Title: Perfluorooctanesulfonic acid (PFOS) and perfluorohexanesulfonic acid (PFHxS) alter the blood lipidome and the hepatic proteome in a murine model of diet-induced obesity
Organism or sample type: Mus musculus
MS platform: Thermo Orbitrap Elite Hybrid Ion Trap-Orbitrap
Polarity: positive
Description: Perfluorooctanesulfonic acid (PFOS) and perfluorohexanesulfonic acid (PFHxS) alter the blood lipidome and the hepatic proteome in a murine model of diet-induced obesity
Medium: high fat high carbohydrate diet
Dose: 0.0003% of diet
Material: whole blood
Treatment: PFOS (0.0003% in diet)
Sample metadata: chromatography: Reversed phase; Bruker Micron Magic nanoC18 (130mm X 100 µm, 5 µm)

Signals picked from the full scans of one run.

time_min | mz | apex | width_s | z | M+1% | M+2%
27.59 | 358.071 | 9.8e2 | 11 | - | - | -
27.61 | 554.995 | 1.0e3 | 12 | - | - | -
27.64 | 560.336 | 8.2e2 | 13 | - | - | -
27.64 | 374.102 | 7.9e2 | 68 | - | - | -
27.67 | 656.906 | 1.0e3 | 9 | 2 | 72 | -
27.70 | 524.133 | 6.2e2 | 36 | - | - | -
27.72 | 413.091 | 1.1e3 | 12 | - | - | -
27.75 | 569.336 | 1.1e3 | 21 | 3 | 65 | -
27.75 | 648.393 | 6.5e2 | 20 | - | - | -
27.78 | 575.012 | 8.2e2 | 13 | 3 | 108 | -
27.78 | 833.241 | 6.5e2 | 37 | - | - | -
27.81 | 436.879 | 7.4e2 | 28 | - | - | -
27.83 | 721.084 | 7.9e2 | 29 | - | - | -
27.83 | 483.133 | 6.4e2 | 84 | - | - | -
27.91 | 363.022 | 6.9e2 | 102 | - | - | -
27.94 | 367.269 | 2.8e3 | 24 | 1 | 26 | -
27.94 | 384.296 | 1.3e3 | 24 | - | - | -
27.94 | 409.220 | 6.9e2 | 112 | - | - | -
27.98 | 551.218 | 7.6e2 | 102 | - | - | -
28.07 | 465.142 | 2.6e3 | 287 | - | - | -
28.07 | 448.099 | 9.2e2 | 28 | - | - | -
28.07 | 456.864 | 8.3e2 | 5 | - | - | -
28.09 | 356.073 | 4.5e3 | 52 | - | - | -
28.09 | 434.275 | 1.1e3 | 17 | - | - | -
28.09 | 461.949 | 8.2e2 | 8 | - | - | -
28.12 | 467.959 | 7.6e2 | 11 | - | - | -
28.12 | 360.145 | 6.3e2 | 18 | - | - | -
28.14 | 815.214 | 4.2e3 | 7 | 1 | 78 | 54
28.14 | 850.251 | 2.4e3 | 18 | 1 | 78 | -
28.14 | 1038.270 | 2.4e3 | 12 | 1 | 82 | -
28.14 | 1037.270 | 1.8e3 | 15 | - | - | -
28.14 | 549.022 | 6.9e2 | 21 | - | - | -
28.14 | 725.164 | 6.8e2 | 7 | - | - | -
28.14 | 523.141 | 6.6e2 | 10 | - | - | -
28.14 | 366.160 | 6.5e2 | 35 | - | - | -
28.17 | 637.093 | 7.1e2 | 46 | - | - | -
28.20 | 350.166 | 8.5e2 | 35 | - | - | -
28.23 | 653.333 | 1.9e3 | 75 | - | - | -
28.25 | 385.147 | 1.6e3 | 12 | - | - | -
28.25 | 415.052 | 9.4e2 | 19 | - | - | -
28.25 | 433.277 | 8.7e2 | 42 | - | - | -
28.25 | 482.634 | 8.6e2 | 10 | - | - | -
28.31 | 476.623 | 9.0e2 | 8 | - | - | -
28.31 | 566.071 | 7.2e2 | 26 | - | - | -
28.34 | 570.340 | 6.2e2 | 8 | - | - | -
28.36 | 387.235 | 2.8e3 | 22 | 1 | 18 | -
28.36 | 361.032 | 1.0e3 | 54 | - | - | -
28.39 | 497.309 | 8.5e2 | 9 | - | - | -
28.39 | 833.241 | 6.1e2 | 20 | - | - | -
28.41 | 411.199 | 6.3e2 | 25 | - | - | -
28.46 | 430.914 | 6.1e3 | 6 | - | - | -
28.46 | 787.841 | 3.8e3 | 6 | - | - | -
28.46 | 515.891 | 3.7e3 | 6 | - | - | -
28.46 | 651.866 | 3.6e3 | 6 | - | - | -
28.46 | 696.846 | 3.4e3 | 6 | - | - | -
28.46 | 702.863 | 3.1e3 | 6 | - | - | -
28.46 | 560.871 | 3.1e3 | 9 | - | - | -
28.46 | 566.888 | 2.9e3 | 6 | - | - | -
28.46 | 645.849 | 2.5e3 | 11 | - | - | -
28.46 | 838.838 | 2.4e3 | 7 | - | - | -
28.46 | 781.823 | 2.2e3 | 7 | - | - | -
28.46 | 736.843 | 2.2e3 | 9 | - | - | -
28.46 | 923.816 | 1.8e3 | 7 | - | - | -
28.46 | 832.821 | 1.7e3 | 7 | - | - | -
28.46 | 379.916 | 1.7e3 | 11 | - | - | -
28.46 | 600.868 | 1.5e3 | 12 | - | - | -
28.46 | 452.881 | 1.5e3 | 7 | - | - | -
28.46 | 968.795 | 1.3e3 | 9 | - | - | -
28.46 | 974.813 | 1.3e3 | 14 | - | - | -
28.49 | 491.299 | 8.2e2 | 10 | 3 | 95 | -
28.51 | 1111.290 | 7.5e2 | 15 | - | - | -
28.53 | 387.199 | 1.2e3 | 16 | - | - | -
28.53 | 431.891 | 1.2e3 | 8 | - | - | -
28.57 | 372.319 | 1.3e3 | 50 | - | - | -
28.57 | 597.132 | 1.1e3 | 44 | - | - | -
28.59 | 1037.270 | 2.0e3 | 18 | 1 | 82 | 87
28.59 | 850.251 | 1.8e3 | 15 | - | - | -
28.59 | 403.230 | 1.5e3 | 38 | - | - | -
28.59 | 852.248 | 1.1e3 | 13 | - | - | -
28.59 | 418.280 | 9.2e2 | 31 | - | - | -
28.59 | 432.068 | 8.7e2 | 49 | - | - | -
28.67 | 506.309 | 1.3e3 | 13 | - | - | -
28.67 | 511.650 | 1.1e3 | 13 | 3 | 82 | -
28.67 | 889.233 | 7.0e2 | 16 | 1 | 84 | -
28.67 | 654.336 | 6.8e2 | 41 | - | - | -
28.67 | 391.108 | 6.3e2 | 58 | - | - | -
28.70 | 394.301 | 3.9e3 | 84 | - | - | -
28.70 | 417.016 | 8.6e2 | 39 | - | - | -
28.70 | 508.084 | 6.7e2 | 61 | - | - | -
28.73 | 493.030 | 1.9e3 | 68 | - | - | -
28.73 | 421.329 | 1.0e3 | 48 | - | - | -
28.73 | 455.313 | 7.0e2 | 73 | - | - | -
28.79 | 520.650 | 1.4e3 | 13 | - | - | -
28.84 | 601.087 | 1.7e3 | 456 | - | - | -
28.84 | 526.660 | 1.1e3 | 12 | - | - | -
28.84 | 690.159 | 6.9e2 | 136 | - | - | -
28.88 | 464.894 | 6.5e2 | 13 | - | - | -
28.90 | 511.121 | 2.9e3 | 13 | 1 | 34 | -
28.90 | 489.139 | 1.9e3 | 13 | - | - | -
28.90 | 471.129 | 1.5e3 | 8 | - | - | -
